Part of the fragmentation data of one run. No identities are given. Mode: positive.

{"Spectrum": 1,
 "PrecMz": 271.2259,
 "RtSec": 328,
 "data": [[86.058,29],[97.994,26],[100.075,27],[100.970,23],[102.856,26],[106.854,23],[109.070,23],[111.118,27],[117.071,27],[119.084,23],[136.931,25],[143.087,25],[144.087,25],[146.969,27],[148.089,29],[156.077,24],[164.115,25],[179.139,25],[188.929,47],[210.945,25],[211.143,33],[242.035,25],[244.090,25],[244.944,26],[254.250,100],[255.104,25],[256.261,29],[271.225,39]]}

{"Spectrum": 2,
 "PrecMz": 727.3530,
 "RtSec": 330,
 "data": [[116.071,11],[183.149,34],[184.150,7],[189.094,5],[201.123,5],[211.144,45],[212.147,9],[229.160,4],[289.076,4],[307.082,13],[326.204,33],[374.159,100],[375.162,20],[402.154,27],[403.160,5],[404.158,4],[499.202,7],[514.240,4],[628.288,4]]}

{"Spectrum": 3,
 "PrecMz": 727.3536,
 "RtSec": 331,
 "data": [[116.071,5],[183.149,49],[184.150,7],[211.144,53],[212.146,11],[229.150,7],[307.082,9],[326.207,28],[327.210,5],[374.160,100],[375.162,30],[402.154,60],[403.157,18],[404.159,6],[412.245,5],[499.206,11],[500.214,5]]}

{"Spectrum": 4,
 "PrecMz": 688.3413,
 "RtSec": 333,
 "data": [[116.070,10],[183.148,68],[184.151,9],[211.143,69],[212.145,8],[229.153,8],[250.060,12],[268.071,30],[269.073,5],[326.206,29],[327.209,6],[335.149,100],[336.152,22],[363.144,68],[364.147,14],[460.195,15],[461.197,5]]}

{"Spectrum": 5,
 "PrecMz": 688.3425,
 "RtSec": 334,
 "data": [[116.070,14],[183.149,80],[184.152,6],[211.143,71],[212.146,6],[229.154,9],[250.060,7],[268.071,31],[269.071,5],[279.089,4],[326.206,18],[327.208,5],[335.149,100],[336.153,21],[363.143,73],[364.144,22],[460.197,16],[461.199,4],[573.275,4]]}

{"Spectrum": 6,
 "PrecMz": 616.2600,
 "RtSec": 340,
 "data": [[176.993,9],[195.001,11],[243.226,6],[256.957,20],[274.968,100],[275.975,4],[276.109,4],[276.973,8],[285.244,8],[286.247,6],[299.256,46],[300.263,19],[301.261,5],[318.009,57],[319.016,4],[320.017,4],[540.002,13],[573.221,6],[616.261,15]]}

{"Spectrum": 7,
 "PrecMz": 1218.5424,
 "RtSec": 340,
 "data": [[187.142,4],[244.139,5],[278.026,6],[296.028,13],[299.257,100],[300.261,24],[318.014,5],[330.114,4],[571.265,4],[594.278,24],[595.280,8],[616.267,7]]}

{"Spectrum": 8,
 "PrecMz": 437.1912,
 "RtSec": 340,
 "data": [[84.045,9],[107.086,8],[116.069,13],[120.075,7],[123.122,7],[136.077,7],[145.050,7],[155.009,7],[188.124,7],[232.096,9],[246.097,10],[255.126,6],[266.250,7],[267.130,6],[297.239,19],[298.936,6],[300.013,9],[344.128,7],[346.185,6],[347.136,7],[359.250,10],[376.061,7],[382.184,7],[387.276,7],[402.159,6],[417.027,7],[418.201,7],[437.189,100]]}

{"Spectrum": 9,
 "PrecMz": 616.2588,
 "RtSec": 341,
 "data": [[144.065,6],[155.010,4],[162.076,43],[173.019,5],[247.058,10],[274.968,7],[285.242,100],[286.245,15],[299.258,6]]}

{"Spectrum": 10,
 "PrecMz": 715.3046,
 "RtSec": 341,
 "data": [[95.082,10],[98.987,9],[110.066,13],[129.105,9],[147.068,9],[154.935,8],[155.008,12],[211.114,9],[229.150,12],[230.110,9],[280.270,8],[285.240,9],[296.046,8],[299.258,100],[300.260,27],[301.259,9],[308.036,9],[308.154,10],[318.006,9],[320.076,8],[330.132,9],[348.998,8],[400.171,12],[408.085,10],[437.190,22],[473.103,9],[575.485,9],[660.249,9]]}

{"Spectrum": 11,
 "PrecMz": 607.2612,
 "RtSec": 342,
 "data": [[93.047,6],[108.088,6],[115.088,7],[119.049,6],[137.002,7],[155.011,34],[156.078,6],[197.126,16],[211.035,16],[211.147,10],[217.139,6],[223.200,7],[229.050,14],[240.103,6],[243.232,11],[251.080,7],[256.135,6],[299.257,100],[300.260,18],[301.261,7],[305.130,6],[306.131,6],[351.066,6],[413.257,6],[426.305,6],[435.248,11],[453.191,7],[544.896,6]]}

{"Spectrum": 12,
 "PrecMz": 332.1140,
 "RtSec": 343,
 "data": [[84.091,14],[91.056,14],[99.990,13],[103.054,13],[105.033,14],[113.088,14],[117.075,12],[118.920,23],[122.098,14],[136.931,100],[154.942,38],[172.954,13],[188.073,17],[190.960,25],[191.992,23],[192.957,24],[210.966,15],[216.898,40],[234.907,58],[246.988,18],[249.231,13],[252.917,79],[270.923,46],[272.920,19],[290.932,65],[299.252,14],[308.943,56],[330.212,14]]}

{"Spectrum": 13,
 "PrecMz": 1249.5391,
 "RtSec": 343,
 "data": [[229.047,5],[247.055,7],[299.257,100],[300.260,22],[309.012,6],[607.263,7],[625.269,10]]}

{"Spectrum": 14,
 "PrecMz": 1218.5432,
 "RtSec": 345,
 "data": [[216.062,10],[234.976,7],[278.017,6],[291.002,4],[296.026,4],[299.257,74],[300.260,16],[301.264,5],[309.012,7],[327.022,6],[515.214,14],[533.224,8],[576.268,9],[594.278,100],[595.282,30],[596.282,7],[616.260,5]]}

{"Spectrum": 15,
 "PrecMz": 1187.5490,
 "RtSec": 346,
 "data": [[216.061,7],[278.018,8],[299.257,65],[300.260,16],[309.013,5],[515.213,8],[533.225,5],[576.265,8],[594.278,100],[595.281,23],[596.280,5]]}

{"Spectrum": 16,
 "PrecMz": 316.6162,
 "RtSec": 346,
 "data": [[105.035,6],[124.115,7],[136.930,9],[143.089,4],[145.048,4],[147.116,5],[154.940,10],[172.951,7],[216.897,7],[234.909,20],[242.085,9],[243.090,29],[244.095,7],[252.918,11],[253.071,6],[270.927,7],[271.086,100],[272.090,19],[272.925,10],[289.095,46],[290.099,8],[290.932,11],[308.944,7]]}

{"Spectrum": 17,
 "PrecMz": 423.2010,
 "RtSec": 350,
 "data": [[155.010,4],[185.070,6],[213.066,5],[254.247,21],[280.144,24],[281.147,6],[285.242,100]]}

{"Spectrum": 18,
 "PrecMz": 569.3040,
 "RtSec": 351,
 "data": [[115.056,14],[134.097,17],[155.066,13],[161.872,19],[187.079,13],[187.117,13],[195.002,23],[211.142,28],[214.092,14],[218.974,15],[226.156,14],[243.119,13],[255.105,13],[263.149,14],[264.981,13],[271.102,16],[280.143,16],[292.901,13],[299.253,14],[323.084,53],[338.707,15],[353.266,44],[415.300,100],[416.306,56],[477.255,23],[495.259,17],[567.208,13],[569.306,84]]}

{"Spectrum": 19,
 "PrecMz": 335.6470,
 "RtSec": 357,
 "data": [[98.979,12],[110.073,14],[110.977,10],[123.115,12],[126.050,10],[130.999,18],[136.931,100],[154.942,62],[154.979,11],[158.932,11],[161.066,12],[170.012,15],[172.954,28],[175.097,11],[192.957,48],[195.965,11],[196.951,12],[200.021,37],[210.967,16],[218.032,37],[228.979,56],[236.046,20],[246.987,28],[251.992,11],[255.990,13],[298.000,37],[299.258,17],[316.011,13]]}

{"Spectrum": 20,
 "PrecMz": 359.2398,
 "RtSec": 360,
 "data": [[91.054,1],[105.073,4],[106.078,2],[110.069,2],[119.083,2],[120.080,3],[133.065,4],[134.070,2],[140.051,2],[152.115,1],[167.061,9],[168.061,3],[171.117,2],[172.127,1],[185.071,20],[185.111,2],[195.062,2],[213.065,6],[266.082,2],[296.115,2],[301.109,2],[311.083,4],[314.129,7],[315.131,4],[324.247,2],[357.199,2],[357.255,5],[359.239,100]]}

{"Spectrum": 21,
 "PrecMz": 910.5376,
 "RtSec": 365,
 "data": [[216.063,5],[268.262,6],[299.257,100],[300.261,21],[379.222,10],[422.265,32],[423.267,6],[440.276,70],[441.279,17]]}

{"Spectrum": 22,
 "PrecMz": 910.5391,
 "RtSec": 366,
 "data": [[216.063,6],[268.262,7],[299.258,100],[300.261,22],[379.223,10],[422.265,25],[423.267,6],[440.276,78],[441.279,13]]}

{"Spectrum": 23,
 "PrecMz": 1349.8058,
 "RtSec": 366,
 "data": [[299.257,26],[300.261,6],[422.264,22],[423.268,5],[440.276,100],[441.279,27],[442.280,5],[879.547,5]]}

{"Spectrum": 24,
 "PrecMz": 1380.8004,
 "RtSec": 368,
 "data": [[299.256,38],[300.260,7],[379.220,5],[422.265,17],[423.271,6],[440.275,100],[441.277,25],[442.280,5]]}

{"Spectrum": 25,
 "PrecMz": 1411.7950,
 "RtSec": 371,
 "data": [[299.257,100],[300.260,24],[435.249,19],[436.251,7],[453.259,24],[454.262,5],[471.269,9]]}

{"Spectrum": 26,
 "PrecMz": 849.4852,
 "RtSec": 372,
 "data": [[243.231,5],[299.257,100],[300.260,26],[301.258,5],[437.191,16]]}

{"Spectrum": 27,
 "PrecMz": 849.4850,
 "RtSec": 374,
 "data": [[299.257,100],[300.260,18],[437.191,53],[438.193,13]]}

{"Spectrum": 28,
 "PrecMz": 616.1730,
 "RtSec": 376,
 "data": [[145.990,4],[157.135,3],[194.889,3],[237.128,4],[244.143,3],[281.214,3],[303.187,4],[307.217,3],[315.184,4],[337.117,4],[345.191,3],[355.249,4],[357.215,3],[407.206,3],[435.205,3],[437.208,3],[437.936,3],[511.182,3],[516.239,4],[535.370,3],[543.151,4],[556.157,3],[557.162,43],[558.166,18],[559.162,5],[601.149,5],[614.174,7],[616.175,100]]}

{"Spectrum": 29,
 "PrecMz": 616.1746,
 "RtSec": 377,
 "data": [[104.051,2],[116.073,3],[127.086,3],[130.065,2],[130.088,2],[147.110,4],[152.053,2],[262.118,2],[310.179,2],[311.253,2],[335.164,2],[336.920,2],[355.186,5],[368.182,3],[373.233,3],[415.956,2],[423.195,3],[451.200,2],[498.154,3],[515.230,4],[540.009,3],[555.166,3],[556.161,3],[557.160,42],[558.163,16],[606.360,3],[614.181,7],[616.175,100]]}

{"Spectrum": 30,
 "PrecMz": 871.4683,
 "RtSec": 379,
 "data": [[83.090,5],[120.086,4],[137.136,4],[143.117,5],[186.123,4],[249.183,6],[256.957,7],[263.752,4],[274.969,85],[275.015,5],[276.965,5],[299.256,100],[300.259,20],[313.242,4],[349.013,5],[401.209,4],[419.279,4],[515.234,4],[554.131,5],[558.214,5],[571.164,4],[573.217,90],[574.221,25],[575.218,11],[584.775,5],[616.172,7],[678.074,4],[871.470,39]]}

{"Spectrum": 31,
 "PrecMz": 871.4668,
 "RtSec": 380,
 "data": [[95.087,4],[113.136,5],[127.088,4],[194.237,4],[195.002,6],[217.132,4],[223.087,4],[225.218,6],[256.958,13],[274.970,84],[275.974,7],[286.776,4],[299.257,100],[299.810,4],[300.261,32],[302.269,4],[349.005,7],[493.099,5],[555.209,8],[560.298,5],[573.219,87],[573.305,5],[574.220,18],[575.228,8],[616.169,4],[662.701,4],[871.476,26]]}

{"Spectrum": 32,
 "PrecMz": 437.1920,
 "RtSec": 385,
 "data": [[86.097,8],[109.101,10],[120.085,10],[132.990,9],[133.068,9],[135.082,9],[137.097,8],[147.109,7],[156.998,9],[183.086,11],[189.023,8],[199.151,8],[213.084,12],[225.048,8],[237.189,8],[241.081,8],[263.101,7],[269.099,8],[270.226,9],[275.212,8],[293.058,10],[299.253,16],[311.177,13],[316.268,8],[326.951,8],[333.104,7],[420.289,7],[437.192,100]]}

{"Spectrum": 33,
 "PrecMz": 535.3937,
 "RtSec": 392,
 "data": [[84.084,9],[103.054,10],[110.060,9],[125.099,8],[155.009,8],[158.135,8],[163.106,9],[175.110,8],[180.138,8],[210.968,8],[237.015,8],[255.074,9],[279.192,100],[280.195,31],[283.169,8],[299.251,8],[302.167,8],[305.044,8],[307.193,9],[310.981,9],[317.220,8],[321.198,8],[352.087,9],[376.196,8],[401.219,9],[443.193,15],[461.193,13],[462.266,8]]}

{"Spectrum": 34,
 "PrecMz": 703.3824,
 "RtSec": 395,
 "data": [[83.024,16],[125.133,11],[133.066,14],[154.142,11],[190.853,13],[209.148,13],[216.145,13],[224.027,11],[298.981,11],[309.074,12],[313.272,18],[319.227,15],[328.290,12],[347.189,11],[365.000,12],[376.015,11],[405.287,11],[431.029,11],[433.132,12],[437.182,19],[451.202,12],[512.099,11],[521.957,13],[529.247,16],[530.081,12],[541.327,25],[649.834,12],[703.385,100]]}

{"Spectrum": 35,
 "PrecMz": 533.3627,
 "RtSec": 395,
 "data": [[119.086,9],[133.061,6],[133.091,7],[135.084,7],[136.066,7],[173.133,7],[186.093,7],[189.083,7],[198.978,14],[217.157,6],[235.155,6],[239.094,6],[246.868,8],[256.113,6],[261.090,6],[262.141,7],[265.139,7],[279.193,6],[303.002,6],[310.981,8],[314.979,6],[376.206,7],[385.143,7],[438.202,6],[456.213,7],[531.244,6],[531.297,7],[533.367,100]]}

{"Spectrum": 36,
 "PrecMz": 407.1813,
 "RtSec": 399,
 "data": [[107.877,7],[124.085,7],[130.068,9],[132.078,6],[135.073,11],[139.082,8],[156.080,8],[157.110,6],[177.992,6],[179.089,6],[183.004,9],[198.140,6],[201.089,7],[203.030,6],[210.986,9],[215.129,7],[221.100,7],[232.004,8],[238.059,9],[242.128,7],[257.205,7],[258.022,7],[283.169,8],[295.219,7],[345.186,7],[367.282,6],[404.715,8],[407.179,100]]}

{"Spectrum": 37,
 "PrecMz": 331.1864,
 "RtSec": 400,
 "data": [[86.082,68],[86.097,45],[91.056,63],[102.090,47],[105.035,61],[106.087,62],[107.086,47],[118.088,73],[124.087,49],[133.063,49],[136.079,45],[168.960,48],[173.088,48],[183.139,58],[196.085,45],[197.154,55],[215.123,63],[233.128,53],[242.162,49],[248.103,44],[265.078,48],[284.864,44],[312.320,100],[313.213,84],[313.323,58],[329.075,45],[329.211,46],[331.182,77]]}

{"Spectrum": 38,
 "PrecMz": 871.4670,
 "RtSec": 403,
 "data": [[256.958,6],[274.969,81],[275.972,5],[299.257,100],[300.261,19],[349.001,7],[493.255,5],[555.206,5],[573.217,93],[574.219,32],[871.463,38]]}

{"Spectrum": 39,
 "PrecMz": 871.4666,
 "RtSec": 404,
 "data": [[123.116,5],[256.958,8],[274.969,57],[275.971,4],[299.256,100],[300.261,23],[349.001,6],[555.208,9],[573.217,92],[574.220,14],[575.222,4],[871.466,37]]}

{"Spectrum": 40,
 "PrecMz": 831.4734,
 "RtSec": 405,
 "data": [[81.069,5],[120.084,4],[155.012,8],[177.107,5],[243.224,7],[285.240,12],[297.337,5],[299.257,100],[300.262,25],[301.264,7],[371.161,5],[433.236,6],[518.592,4],[829.412,6]]}

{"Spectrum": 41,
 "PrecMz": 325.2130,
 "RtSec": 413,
 "data": [[95.084,11],[107.088,33],[123.113,9],[128.067,10],[131.049,9],[141.089,13],[142.068,9],[146.072,12],[156.095,10],[156.886,10],[161.134,11],[163.073,11],[166.089,13],[188.119,11],[192.005,9],[194.104,14],[204.187,10],[205.066,9],[211.000,11],[251.070,10],[253.150,11],[263.175,11],[263.204,10],[265.159,12],[308.256,11],[323.106,13],[323.200,20],[325.212,100]]}

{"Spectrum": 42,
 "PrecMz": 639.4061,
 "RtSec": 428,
 "data": [[126.066,3],[130.070,2],[142.060,3],[152.112,2],[184.075,3],[186.085,2],[214.118,2],[222.144,2],[227.132,2],[280.157,2],[291.098,2],[291.135,2],[297.063,2],[301.134,2],[313.221,2],[315.096,2],[327.242,2],[335.122,2],[338.119,2],[338.175,2],[343.222,2],[359.216,3],[361.428,2],[377.192,2],[433.832,2],[553.298,3],[622.249,2],[639.405,100]]}

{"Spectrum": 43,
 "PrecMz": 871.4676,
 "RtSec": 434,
 "data": [[195.002,5],[256.956,8],[274.969,45],[299.257,75],[300.260,16],[401.205,5],[555.205,8],[573.218,100],[574.221,26],[575.219,6],[871.467,32]]}

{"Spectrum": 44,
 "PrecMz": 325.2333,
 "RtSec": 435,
 "data": [[95.082,59],[110.068,58],[121.068,47],[123.122,52],[125.104,53],[135.119,54],[139.111,92],[142.977,62],[142.999,62],[145.050,55],[149.134,57],[152.110,44],[158.103,48],[175.116,46],[185.175,59],[189.124,49],[201.165,98],[210.882,48],[219.177,51],[241.081,60],[243.990,54],[245.215,51],[255.163,45],[265.094,50],[265.259,47],[270.229,47],[289.138,56],[323.199,100]]}

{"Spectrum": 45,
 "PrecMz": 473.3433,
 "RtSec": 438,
 "data": [[109.099,6],[112.075,7],[126.097,5],[127.045,8],[128.042,5],[141.103,6],[166.089,6],[187.923,5],[199.084,5],[229.148,8],[233.162,6],[250.881,5],[255.220,6],[256.122,6],[285.277,7],[295.199,6],[299.256,13],[300.268,9],[301.144,6],[305.156,6],[324.888,6],[343.369,8],[355.189,6],[380.988,8],[395.095,5],[441.279,8],[451.226,6],[473.344,100]]}

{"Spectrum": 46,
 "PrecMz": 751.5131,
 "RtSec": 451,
 "data": [[140.064,4],[163.111,4],[212.765,5],[229.038,4],[233.082,6],[240.137,4],[249.125,4],[271.109,4],[277.144,4],[291.230,4],[314.140,5],[321.247,5],[323.117,5],[327.219,6],[344.228,5],[350.139,4],[363.214,4],[374.229,4],[391.996,4],[406.208,4],[409.697,4],[431.199,4],[437.083,4],[437.192,5],[470.289,4],[522.448,4],[549.346,5],[751.514,100]]}

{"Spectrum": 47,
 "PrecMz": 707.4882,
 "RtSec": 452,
 "data": [[83.082,1],[86.101,2],[89.061,2],[95.100,2],[121.105,1],[133.084,6],[134.091,1],[156.088,2],[171.117,1],[177.110,1],[179.118,1],[184.965,1],[209.122,1],[215.147,1],[253.128,1],[270.131,1],[275.235,2],[286.841,2],[327.225,3],[407.286,1],[407.788,1],[422.235,1],[486.334,1],[506.300,1],[569.115,2],[684.170,1],[705.386,1],[707.489,100]]}

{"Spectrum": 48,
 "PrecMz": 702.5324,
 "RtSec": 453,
 "data": [[89.060,35],[132.079,13],[133.086,100],[164.118,16],[175.096,13],[177.111,32],[213.081,11],[221.139,18],[233.150,11],[239.152,12],[265.162,20],[313.281,12],[327.224,11],[348.104,13],[371.223,17],[375.179,12],[392.256,19],[405.231,12],[407.266,12],[459.280,19],[496.371,12],[503.303,75],[504.307,13],[505.317,12],[624.795,17],[644.021,11],[699.430,11],[702.534,17]]}

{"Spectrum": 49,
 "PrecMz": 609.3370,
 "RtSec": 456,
 "data": [[105.070,3],[133.082,4],[137.050,3],[138.086,3],[144.080,3],[157.963,2],[171.117,3],[177.127,3],[209.102,3],[291.224,9],[293.207,15],[295.180,3],[299.249,3],[306.906,2],[307.229,2],[321.237,4],[323.914,2],[327.073,2],[327.228,11],[328.095,2],[328.238,5],[339.257,4],[370.221,2],[426.223,2],[521.058,2],[559.370,2],[604.424,2],[609.338,100]]}

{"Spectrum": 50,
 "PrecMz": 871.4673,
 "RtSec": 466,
 "data": [[176.990,5],[195.002,7],[256.958,11],[274.968,38],[299.257,92],[300.260,19],[349.007,6],[401.204,5],[493.252,5],[555.206,9],[573.218,100],[574.221,25],[575.224,6],[871.468,47]]}

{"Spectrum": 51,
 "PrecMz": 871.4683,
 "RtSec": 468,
 "data": [[176.993,5],[195.001,5],[256.958,9],[274.969,40],[299.258,83],[300.260,15],[349.005,4],[401.203,6],[493.253,7],[555.208,9],[556.212,5],[573.218,100],[574.222,23],[575.221,7],[871.468,49]]}

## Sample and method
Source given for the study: environmental samples
Instrument: maXis
Study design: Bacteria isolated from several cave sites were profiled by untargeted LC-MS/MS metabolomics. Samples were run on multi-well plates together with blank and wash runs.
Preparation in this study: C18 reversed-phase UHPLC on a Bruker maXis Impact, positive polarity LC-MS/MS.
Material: bacterial isolate
Setting: cave
Dataset: Cave Bacteria Metabolic Profiling
Accession: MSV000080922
